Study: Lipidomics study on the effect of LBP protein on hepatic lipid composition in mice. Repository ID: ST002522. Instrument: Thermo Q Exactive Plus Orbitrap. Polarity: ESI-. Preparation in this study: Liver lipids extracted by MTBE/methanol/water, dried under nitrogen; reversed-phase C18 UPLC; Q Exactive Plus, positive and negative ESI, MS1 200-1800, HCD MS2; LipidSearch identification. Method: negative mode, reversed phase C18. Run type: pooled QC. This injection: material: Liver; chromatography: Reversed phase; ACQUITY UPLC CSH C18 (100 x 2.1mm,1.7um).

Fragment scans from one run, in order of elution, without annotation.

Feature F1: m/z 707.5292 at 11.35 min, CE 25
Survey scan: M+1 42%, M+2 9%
113.0235 <37> / 197.2306 <21> /
279.2330 <100> / 281.2488 <71> /
301.2273 <33> / 395.3500 <15> /
434.3680 <20> / 537.8689 <20> /
661.5977 <24>

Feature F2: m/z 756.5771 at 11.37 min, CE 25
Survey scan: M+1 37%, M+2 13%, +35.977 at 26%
112.9846 <100> / 279.2323 <12> /
301.2011 <3> / 301.2384 <3> /
306.2535 <2> / 756.5737 <7>

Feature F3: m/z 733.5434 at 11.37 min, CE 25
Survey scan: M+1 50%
99.8550 <14> / 135.8304 <16> /
159.9930 <14> / 161.0603 <15> /
192.8535 <17> / 255.2333 <17> /
269.2494 <35> / 270.2504 <21> /
281.2483 <100> / 301.2178 <69> /
305.2475 <41> / 350.0058 <17> /
448.4138 <17>

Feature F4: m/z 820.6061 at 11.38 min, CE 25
168.0428 <8> / 255.2325 <25> /
269.2484 <11> / 283.2647 <11> /
297.2795 <14> / 303.2329 <13> /
305.2480 <2> / 329.2472 <3> /
337.3104 <4> / 357.2811 <6> /
758.6266 <8> / 759.6325 <10> /
760.6307 <100> / 788.4172 <2>

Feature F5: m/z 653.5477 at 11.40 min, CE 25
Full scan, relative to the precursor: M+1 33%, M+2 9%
79.5795 <78> / 111.6192 <80> /
126.2156 <93> / 168.0344 <94> /
231.3313 <92> / 301.2314 <100> /
430.3003 <97>

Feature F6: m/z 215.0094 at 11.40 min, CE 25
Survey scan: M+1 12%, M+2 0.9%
214.9607 <1> / 215.0093 <100> /
215.0481 <1> / 215.0585 <1> /
215.1272 <1>

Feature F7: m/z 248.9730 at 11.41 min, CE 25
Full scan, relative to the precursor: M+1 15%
112.9846 <1> / 248.9729 <100>

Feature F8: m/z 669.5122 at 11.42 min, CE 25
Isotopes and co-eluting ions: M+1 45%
77.4806 <73> / 84.9257 <85> /
172.2474 <83> / 464.3782 <100>

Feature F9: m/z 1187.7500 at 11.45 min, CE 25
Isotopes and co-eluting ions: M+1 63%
78.9578 <20> / 152.9949 <100> /
171.0060 <5> / 279.2327 <46> /
280.2358 <4> / 281.2484 <13> /
415.2253 <21> / 417.2400 <3> /
433.2357 <28> / 434.2393 <4> /
435.2511 <15> / 695.4654 <11> /
697.4800 <15> / 1187.7494 <53>

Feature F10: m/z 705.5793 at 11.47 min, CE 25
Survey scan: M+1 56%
108.1033 <26> / 115.9196 <68> /
196.8257 <29> / 301.2286 <79> /
367.1587 <100> / 369.1740 <57> /
381.1737 <60> / 442.0858 <27> /
570.6105 <35>

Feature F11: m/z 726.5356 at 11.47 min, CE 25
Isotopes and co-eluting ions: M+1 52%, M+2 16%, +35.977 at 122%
99.9247 <2> / 100.9323 <8> /
115.9197 <100> / 116.9273 <3> /
158.9746 <82> / 279.2326 <5> /
281.2494 <3>

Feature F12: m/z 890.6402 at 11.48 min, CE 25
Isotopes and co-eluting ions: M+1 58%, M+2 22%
98.9591 <4> / 98.9672 <1> /
890.6396 <100>

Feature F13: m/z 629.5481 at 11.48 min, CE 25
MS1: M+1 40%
90.0726 <44> / 301.2179 <100> /
371.8388 <47> / 545.2210 <50>

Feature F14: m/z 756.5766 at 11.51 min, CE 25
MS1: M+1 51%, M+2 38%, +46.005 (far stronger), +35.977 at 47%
112.9846 <100> / 145.9583 <4> /
260.1264 <5> / 277.1240 <11> /
279.2332 <23> / 281.2491 <10> /
283.2642 <6> / 284.2671 <5> /
297.2814 <7> / 301.1990 <8> /
301.2418 <14> / 313.2205 <4> /
612.3488 <4> / 756.5854 <14>

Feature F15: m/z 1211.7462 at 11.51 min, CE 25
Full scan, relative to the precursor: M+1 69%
78.9579 <22> / 152.9950 <100> /
279.2325 <35> / 281.2464 <4> /
301.2232 <10> / 305.2484 <11> /
415.2263 <18> / 433.2360 <32> /
459.2516 <10> / 559.8130 <4> /
610.2692 <3> / 695.4680 <9> /
721.4788 <11> / 1211.7437 <85>

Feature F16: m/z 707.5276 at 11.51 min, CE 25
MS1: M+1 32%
105.9074 <15> / 113.0234 <100> /
165.9113 <15> / 192.1809 <16> /
255.2344 <27> / 279.2333 <29> /
281.2505 <21> / 301.2094 <19> /
350.9834 <16> / 418.9588 <17> /
648.6233 <16>

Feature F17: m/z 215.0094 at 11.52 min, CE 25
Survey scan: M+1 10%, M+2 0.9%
214.9601 <1> / 215.0092 <100> /
215.0478 <1> / 215.0577 <1> /
215.1275 <1>

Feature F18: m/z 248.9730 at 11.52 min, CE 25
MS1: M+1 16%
112.9845 <2> / 154.9727 <1> /
248.9728 <100>

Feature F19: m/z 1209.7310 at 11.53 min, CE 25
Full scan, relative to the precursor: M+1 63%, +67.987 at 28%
78.9576 <6> / 152.9948 <38> /
168.0492 <4> / 279.2318 <19> /
281.2477 <7> / 301.2332 <4> /
415.2255 <9> / 591.2100 <11> /
593.2281 <6> / 771.5205 <3> /
853.4436 <6> / 855.4571 <12> /
936.2038 <3> / 1209.7307 <100>

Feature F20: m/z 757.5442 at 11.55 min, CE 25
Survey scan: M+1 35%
78.9581 <29> / 93.0805 <19> /
110.9401 <21> / 112.9848 <100> /
168.0414 <96> / 279.2325 <19> /
283.2648 <70> / 301.2358 <54> /
327.2313 <100> / 718.6249 <20>

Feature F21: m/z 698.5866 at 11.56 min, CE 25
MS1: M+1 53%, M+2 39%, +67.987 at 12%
112.0917 <35> / 181.1195 <32> /
230.0209 <37> / 279.2324 <62> /
493.2785 <45> / 698.5850 <100>

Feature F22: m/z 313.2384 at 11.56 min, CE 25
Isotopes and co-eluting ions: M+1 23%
75.0075 <100> / 111.9873 <5> /
144.9020 <6> / 148.9507 <5> /
200.9118 <5> / 255.2323 <31> /
269.2138 <10> / 313.2381 <71>

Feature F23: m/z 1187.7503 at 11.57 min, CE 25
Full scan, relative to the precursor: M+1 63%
78.9578 <20> / 152.9949 <100> /
171.0053 <4> / 279.2328 <49> /
280.2372 <3> / 281.2485 <15> /
415.2256 <21> / 417.2396 <4> /
433.2359 <39> / 435.2508 <11> /
489.2607 <3> / 695.4662 <9> /
697.4814 <21> / 1187.7499 <59>

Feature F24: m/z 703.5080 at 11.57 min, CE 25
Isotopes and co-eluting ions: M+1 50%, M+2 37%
117.8848 <54> / 301.2317 <100> /
356.7930 <55> / 469.6584 <46> /
526.2507 <55> / 531.4002 <47> /
545.1951 <50>

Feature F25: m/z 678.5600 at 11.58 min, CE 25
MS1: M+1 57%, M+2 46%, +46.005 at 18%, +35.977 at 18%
112.9847 <100> / 264.0912 <25> /
288.7956 <24> / 300.0733 <24> /
301.2162 <68>

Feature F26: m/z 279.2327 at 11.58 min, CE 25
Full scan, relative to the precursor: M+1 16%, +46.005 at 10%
279.1281 <4> / 279.1620 <11> /
279.2038 <2> / 279.2328 <100>

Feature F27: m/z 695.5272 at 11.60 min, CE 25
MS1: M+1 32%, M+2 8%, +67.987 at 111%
83.0490 <62> / 84.0082 <46> /
110.9375 <35> / 112.9846 <48> /
269.2492 <66> / 279.2327 <95> /
301.2083 <85> / 379.4435 <39> /
493.2259 <46> / 649.6234 <100> /
666.2925 <41>

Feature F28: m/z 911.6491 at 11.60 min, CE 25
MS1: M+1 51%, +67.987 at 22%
112.9846 <100> / 301.2393 <12> /
359.2958 <13> / 360.3004 <11> /
783.6371 <29> / 851.6376 <19> /
911.6494 <6>

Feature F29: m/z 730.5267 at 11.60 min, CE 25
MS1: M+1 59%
112.9847 <85> / 281.2481 <80> /
282.2511 <69> / 301.2310 <100> /
594.3970 <65>

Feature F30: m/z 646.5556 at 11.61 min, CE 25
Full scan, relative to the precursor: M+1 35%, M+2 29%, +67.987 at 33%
110.0079 <71> / 158.0664 <65> /
198.0011 <57> / 292.2018 <69> /
359.0355 <68> / 472.1262 <67> /
646.5535 <100>

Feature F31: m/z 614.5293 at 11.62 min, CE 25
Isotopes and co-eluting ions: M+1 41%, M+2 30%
197.2316 <35> / 301.2137 <65> /
504.5856 <29> / 568.5605 <100> /
614.5368 <43>

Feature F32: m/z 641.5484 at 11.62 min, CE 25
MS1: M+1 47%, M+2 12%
126.2310 <41> / 173.4449 <35> /
188.7653 <29> / 198.5789 <40> /
301.2094 <100> / 302.5076 <35> /
417.5250 <36> / 434.3274 <31> /
496.9243 <33>

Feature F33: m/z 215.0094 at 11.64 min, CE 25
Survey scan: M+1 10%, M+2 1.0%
214.9607 <1> / 214.9705 <1> /
215.0093 <100> / 215.0486 <1> /
215.0581 <1> / 215.1270 <1>

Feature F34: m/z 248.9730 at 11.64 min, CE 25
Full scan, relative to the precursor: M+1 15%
112.9845 <4> / 154.9726 <1> /
248.9729 <100>

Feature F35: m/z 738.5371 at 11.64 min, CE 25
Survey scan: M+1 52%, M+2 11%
99.9249 <2> / 100.9326 <7> /
115.9197 <100> / 116.9275 <2> /
158.9745 <76> / 255.2333 <16> /
259.2426 <2> / 279.2332 <2> /
303.2330 <41> / 452.2791 <4>

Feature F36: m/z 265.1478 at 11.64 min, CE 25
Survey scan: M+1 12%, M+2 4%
96.9589 <6> / 265.1477 <100>

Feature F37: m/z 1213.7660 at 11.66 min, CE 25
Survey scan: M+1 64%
78.9579 <21> / 96.9689 <4> /
152.9949 <100> / 171.0055 <4> /
279.2327 <38> / 305.2462 <4> /
307.2651 <12> / 415.2256 <20> /
433.2347 <26> / 435.2507 <4> /
461.2686 <10> / 695.4639 <6> /
723.4933 <12> / 1213.7646 <59>

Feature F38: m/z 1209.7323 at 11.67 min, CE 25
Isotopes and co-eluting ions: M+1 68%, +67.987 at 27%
78.9580 <4> / 152.9950 <33> /
279.2323 <20> / 281.2480 <10> /
301.2362 <4> / 310.9677 <2> /
415.2234 <10> / 591.2101 <13> /
593.2294 <4> / 771.5206 <5> /
853.4428 <4> / 855.4553 <13> /
907.5248 <2> / 1209.7325 <100>

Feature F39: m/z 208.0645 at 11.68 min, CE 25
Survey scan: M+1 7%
208.0643 <100> / 208.0998 <2> /
208.1387 <2>

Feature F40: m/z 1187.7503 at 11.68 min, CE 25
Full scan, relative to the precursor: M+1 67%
78.9579 <24> / 152.9949 <100> /
171.0055 <5> / 279.2327 <48> /
281.2483 <20> / 415.2255 <25> /
417.2398 <6> / 433.2359 <49> /
435.2507 <11> / 489.2645 <4> /
695.4664 <8> / 697.4813 <25> /
833.4717 <3> / 1187.7498 <68>

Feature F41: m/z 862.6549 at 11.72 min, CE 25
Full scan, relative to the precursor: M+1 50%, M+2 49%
89.0228 <10> / 119.0339 <12> /
283.2621 <10> / 301.2237 <22> /
303.2332 <33> / 311.2923 <8> /
420.3851 <9> / 487.0845 <8> /
664.6277 <13> / 794.5677 <11> /
802.6533 <36> / 804.5844 <10> /
826.6769 <47> / 862.6611 <100>

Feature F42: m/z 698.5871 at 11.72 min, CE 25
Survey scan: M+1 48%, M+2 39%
81.0392 <11> / 279.2328 <20> /
301.2260 <29> / 652.5881 <100> /
698.5884 <27>

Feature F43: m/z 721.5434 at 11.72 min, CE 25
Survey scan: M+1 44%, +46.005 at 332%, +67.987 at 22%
219.8187 <34> / 283.2630 <41> /
301.2133 <100> / 411.9232 <44>

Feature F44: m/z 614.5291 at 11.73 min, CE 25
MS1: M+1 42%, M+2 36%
96.9984 <32> / 139.1750 <32> /
158.9114 <35> / 233.8939 <34> /
301.2184 <100> / 315.2204 <36> /
365.7614 <31> / 373.1055 <32>

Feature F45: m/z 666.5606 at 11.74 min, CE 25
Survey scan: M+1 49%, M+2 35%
75.8748 <29> / 87.0075 <40> /
301.2253 <100>

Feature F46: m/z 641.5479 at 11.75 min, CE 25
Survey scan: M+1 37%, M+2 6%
198.1365 <100> / 347.1188 <94> /
472.2413 <99>

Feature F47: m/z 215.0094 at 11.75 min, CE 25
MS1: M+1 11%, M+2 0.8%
214.9594 <1> / 215.0092 <100> /
215.1274 <1>

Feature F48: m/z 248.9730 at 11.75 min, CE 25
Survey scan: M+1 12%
112.9845 <2> / 154.9729 <1> /
248.9729 <100>

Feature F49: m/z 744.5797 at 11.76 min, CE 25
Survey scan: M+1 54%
112.9846 <100> / 255.2321 <3> /
279.2335 <5> / 280.2365 <4> /
281.2483 <36> / 283.2630 <10> /
309.2811 <3> / 480.3118 <3>

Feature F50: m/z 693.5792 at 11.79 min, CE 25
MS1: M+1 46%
112.9849 <100> / 115.9195 <25> /
175.0593 <19> / 229.0871 <19> /
301.2193 <85> / 355.1573 <53> /
550.0058 <23> / 626.5507 <23>

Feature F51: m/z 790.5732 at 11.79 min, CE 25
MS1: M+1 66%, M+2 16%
100.9329 <7> / 115.9197 <95> /
140.0107 <8> / 158.9747 <71> /
196.0376 <6> / 255.2325 <14> /
283.2363 <12> / 283.2689 <70> /
301.2079 <12> / 301.2495 <7> /
327.2328 <100> / 327.2769 <6> /
480.3092 <16> / 730.5872 <7>

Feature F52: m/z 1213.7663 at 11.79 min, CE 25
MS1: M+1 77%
78.9579 <26> / 152.9949 <100> /
171.0055 <5> / 279.2327 <45> /
301.2187 <8> / 307.2643 <15> /
415.2255 <22> / 433.2357 <37> /
435.2512 <5> / 459.2512 <5> /
461.2685 <6> / 697.4763 <4> /
723.4916 <19> / 1213.7653 <60>

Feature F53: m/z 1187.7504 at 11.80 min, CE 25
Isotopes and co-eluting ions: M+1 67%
78.9579 <25> / 152.9950 <100> /
171.0053 <4> / 279.2329 <51> /
280.2349 <3> / 281.2486 <18> /
415.2257 <26> / 417.2404 <5> /
433.2361 <45> / 435.2517 <10> /
489.2617 <4> / 695.4662 <7> /
697.4809 <24> / 1187.7496 <66>

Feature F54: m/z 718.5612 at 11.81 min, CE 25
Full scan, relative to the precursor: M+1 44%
87.0076 <9> / 112.9846 <100> /
251.9818 <5> / 255.2321 <10> /
301.2075 <9> / 497.7542 <5>

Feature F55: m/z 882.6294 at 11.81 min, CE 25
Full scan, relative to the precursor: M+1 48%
90.9255 <7> / 112.9846 <100> /
301.2286 <32> / 303.2295 <9>

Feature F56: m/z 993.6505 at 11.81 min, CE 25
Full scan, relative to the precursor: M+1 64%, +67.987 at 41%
112.9846 <100> / 180.9722 <9> /
301.2230 <4> / 797.6562 <25>

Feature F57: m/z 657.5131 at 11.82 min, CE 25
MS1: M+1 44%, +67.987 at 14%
110.9390 <13> / 112.0670 <11> /
140.0881 <13> / 255.2322 <100> /
301.2059 <35> / 611.5839 <35>

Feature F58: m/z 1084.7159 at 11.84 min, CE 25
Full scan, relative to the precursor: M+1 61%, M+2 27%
81.8781 <14> / 112.9845 <100> /
286.8922 <14> / 970.7162 <58> /
970.9290 <19>

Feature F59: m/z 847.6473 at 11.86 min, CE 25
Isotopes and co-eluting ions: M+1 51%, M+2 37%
78.9580 <2> / 168.0424 <8> /
301.2110 <2> / 797.6544 <100>

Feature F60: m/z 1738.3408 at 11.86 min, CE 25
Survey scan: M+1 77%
78.9577 <2> / 88.6277 <3> /
112.9846 <100> / 168.0442 <2> /
301.2412 <3> / 797.6548 <71> /
798.6523 <4> / 857.6760 <3>

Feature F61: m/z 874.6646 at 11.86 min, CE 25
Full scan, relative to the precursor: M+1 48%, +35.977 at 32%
168.0415 <11> / 169.0825 <8> /
235.1008 <8> / 254.0332 <7> /
301.2302 <24> / 333.9838 <7> /
477.2188 <10> / 797.6548 <100> /
828.6898 <11> / 874.6665 <38>

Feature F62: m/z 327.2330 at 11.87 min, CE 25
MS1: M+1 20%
75.0078 <15> / 110.9360 <18> /
171.0235 <13> / 283.2429 <56> /
301.1979 <13> / 327.2295 <100>

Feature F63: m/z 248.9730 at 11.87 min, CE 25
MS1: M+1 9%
248.9730 <100> / 249.0356 <1> /
249.1493 <1>

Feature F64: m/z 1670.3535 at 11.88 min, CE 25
78.9579 <5> / 88.6273 <4> /
88.7387 <3> / 168.0423 <8> /
797.6542 <100> / 798.6570 <94> /
857.6754 <2> / 858.6780 <2>

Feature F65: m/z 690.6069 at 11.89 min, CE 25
76.8076 <11> / 87.8086 <9> /
106.8218 <8> / 644.5996 <100>

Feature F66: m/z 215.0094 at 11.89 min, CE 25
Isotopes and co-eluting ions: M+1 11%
214.9611 <1> / 215.0094 <100> /
215.0591 <1> / 215.1284 <1>

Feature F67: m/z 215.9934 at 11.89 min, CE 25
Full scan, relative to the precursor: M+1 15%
144.0078 <2> / 215.9930 <100>

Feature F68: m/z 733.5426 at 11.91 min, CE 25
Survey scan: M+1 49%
112.1025 <9> / 137.0233 <13> /
144.8971 <13> / 183.9700 <9> /
197.2172 <8> / 224.0161 <11> /
255.2350 <12> / 281.2477 <18> /
282.2523 <15> / 283.2645 <47> /
301.2038 <20> / 303.2334 <100> /
332.1492 <10> / 533.5738 <9>

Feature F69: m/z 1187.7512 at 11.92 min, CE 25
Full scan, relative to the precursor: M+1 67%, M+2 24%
78.9578 <23> / 152.9950 <100> /
279.2330 <51> / 281.2483 <19> /
301.2020 <6> / 301.2455 <4> /
415.2252 <24> / 417.2395 <4> /
433.2360 <45> / 435.2503 <11> /
569.2289 <4> / 695.4709 <5> /
697.4826 <23> / 1187.7495 <63>

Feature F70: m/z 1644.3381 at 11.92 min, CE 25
78.9578 <9> / 85.7366 <3> /
85.8481 <3> / 88.6273 <3> /
88.7387 <3> / 168.0423 <17> /
771.6390 <100> / 772.6420 <92> /
797.6546 <99> / 798.6576 <94> /
832.6612 <3> / 857.6714 <2> /
858.6788 <2>

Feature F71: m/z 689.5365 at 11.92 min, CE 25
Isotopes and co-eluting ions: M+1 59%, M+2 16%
136.0367 <30> / 301.2135 <100> /
546.2975 <34> / 643.5859 <48>

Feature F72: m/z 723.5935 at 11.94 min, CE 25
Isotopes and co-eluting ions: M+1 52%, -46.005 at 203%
111.0805 <4> / 229.1068 <3> /
255.2330 <5> / 283.2271 <2> /
283.2641 <100> / 284.2640 <2> /
303.2337 <5> / 439.3232 <2> /
485.3492 <3> / 723.5932 <3>

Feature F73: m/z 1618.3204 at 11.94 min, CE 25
78.9579 <2> / 85.7369 <4> /
168.0424 <4> / 771.6387 <100> /
831.6611 <3>

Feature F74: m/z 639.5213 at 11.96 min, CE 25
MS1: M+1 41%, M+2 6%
157.8535 <40> / 176.1614 <45> /
255.8770 <43> / 301.2270 <72> /
468.2993 <48> / 591.6583 <47> /
593.5726 <100>

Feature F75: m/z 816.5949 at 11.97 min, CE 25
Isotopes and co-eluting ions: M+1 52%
108.9697 <4> / 110.9458 <3> /
229.1959 <4> / 281.2480 <8> /
282.2530 <6> / 283.2420 <46> /
301.2058 <6> / 301.2389 <7> /
327.2327 <100> / 488.3499 <9> /
506.3628 <34> / 754.5282 <4> /
816.5909 <54>

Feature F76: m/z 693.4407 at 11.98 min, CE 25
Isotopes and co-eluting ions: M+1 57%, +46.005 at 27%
99.9247 <7> / 115.9196 <34> /
116.9276 <8> / 154.9430 <4> /
178.2214 <3> / 281.2480 <4> /
301.1963 <5> / 301.2365 <5> /
355.1071 <4> / 355.1579 <100> /
381.1729 <14> / 397.1672 <3> /
411.1828 <5> / 693.4384 <25>

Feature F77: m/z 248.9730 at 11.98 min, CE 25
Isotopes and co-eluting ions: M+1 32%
112.9846 <1> / 248.9730 <100>

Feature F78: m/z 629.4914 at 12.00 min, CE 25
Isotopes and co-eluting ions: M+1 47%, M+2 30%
237.2360 <19> / 262.2447 <18> /
301.2210 <100> / 440.4516 <19> /
455.7670 <21> / 586.4930 <21>

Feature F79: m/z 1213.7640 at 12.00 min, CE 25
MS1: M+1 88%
78.9581 <22> / 117.8843 <6> /
152.9950 <100> / 168.0549 <5> /
279.2327 <63> / 281.2489 <15> /
301.2308 <6> / 307.2663 <15> /
415.2267 <21> / 433.2378 <35> /
695.4605 <6> / 723.4991 <23> /
1081.0342 <6> / 1213.7596 <57>

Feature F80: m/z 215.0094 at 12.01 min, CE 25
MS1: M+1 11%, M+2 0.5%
214.9606 <1> / 215.0093 <100> /
215.0482 <1> / 215.0577 <1> /
215.1278 <1>

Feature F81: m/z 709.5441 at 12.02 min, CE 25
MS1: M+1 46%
91.9249 <2> / 117.0355 <4> /
162.1665 <2> / 167.0677 <3> /
196.0695 <2> / 202.1228 <2> /
209.7789 <2> / 281.2485 <100> /
282.2523 <4> / 301.2189 <3> /
399.2933 <6> / 608.5242 <2> /
663.6131 <8>

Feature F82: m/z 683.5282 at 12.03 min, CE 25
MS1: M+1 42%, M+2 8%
255.2317 <71> / 281.2474 <100> /
301.2127 <29> / 413.7476 <17> /
461.3459 <53> / 505.3218 <23> /
637.4260 <17> / 637.5954 <89>

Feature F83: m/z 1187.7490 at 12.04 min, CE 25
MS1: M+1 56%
78.9579 <23> / 152.9950 <100> /
171.0052 <5> / 279.2330 <49> /
280.2371 <5> / 281.2488 <18> /
415.2254 <21> / 433.2360 <46> /
434.2393 <5> / 435.2509 <11> /
489.2631 <4> / 695.4678 <8> /
697.4804 <21> / 1187.7493 <59>

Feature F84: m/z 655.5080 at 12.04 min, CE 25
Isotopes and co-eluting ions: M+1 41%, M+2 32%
112.0122 <53> / 141.1431 <55> /
197.2360 <65> / 301.2063 <84> /
301.2439 <100> / 444.8666 <71>

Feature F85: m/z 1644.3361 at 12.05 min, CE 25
78.9581 <7> / 83.3918 <3> /
85.8489 <4> / 118.3103 <4> /
141.5346 <4> / 144.1926 <4> /
168.0424 <15> / 291.8752 <4> /
771.6379 <92> / 771.7897 <6> /
772.6425 <89> / 797.6552 <100> /
798.6605 <94> / 857.6522 <4>

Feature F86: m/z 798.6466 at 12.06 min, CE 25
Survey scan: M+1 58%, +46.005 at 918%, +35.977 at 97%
78.9578 <4> / 89.0233 <9> /
101.0233 <10> / 113.0234 <4> /
119.0341 <4> / 143.0341 <1> /
168.0423 <13> / 179.0554 <3> /
355.3218 <2> / 380.3529 <1> /
618.5834 <18> / 636.5947 <3> /
766.4208 <2> / 798.6553 <100>

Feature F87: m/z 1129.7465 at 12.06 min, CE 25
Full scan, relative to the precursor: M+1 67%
112.9844 <7> / 229.1959 <9> /
279.2324 <3> / 281.2490 <23> /
283.2436 <37> / 297.9379 <3> /
301.2095 <6> / 327.2326 <100> /
329.2484 <5> / 468.0510 <4> /
635.4294 <4> / 742.8291 <4> /
819.5375 <5> / 1129.7461 <38>

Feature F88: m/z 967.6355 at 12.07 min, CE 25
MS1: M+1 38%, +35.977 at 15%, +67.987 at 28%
112.9846 <100> / 149.0373 <3> /
180.9716 <11> / 301.1997 <5> /
301.2399 <7> / 323.2094 <3> /
391.9458 <2> / 516.2629 <3> /
517.9827 <3> / 607.1077 <3> /
771.6390 <20>

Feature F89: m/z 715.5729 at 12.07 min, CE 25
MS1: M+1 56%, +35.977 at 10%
121.0569 <12> / 255.2321 <20> /
256.2370 <18> / 279.2328 <100> /
280.2356 <78> / 301.2130 <33> /
318.0627 <13> / 417.3187 <13>

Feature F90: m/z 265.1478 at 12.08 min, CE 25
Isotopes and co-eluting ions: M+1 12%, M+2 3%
96.9590 <6> / 265.1477 <100>

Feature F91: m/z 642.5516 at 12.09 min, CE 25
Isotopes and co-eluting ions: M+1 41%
226.6363 <100> / 301.2325 <86> /
311.7383 <43>
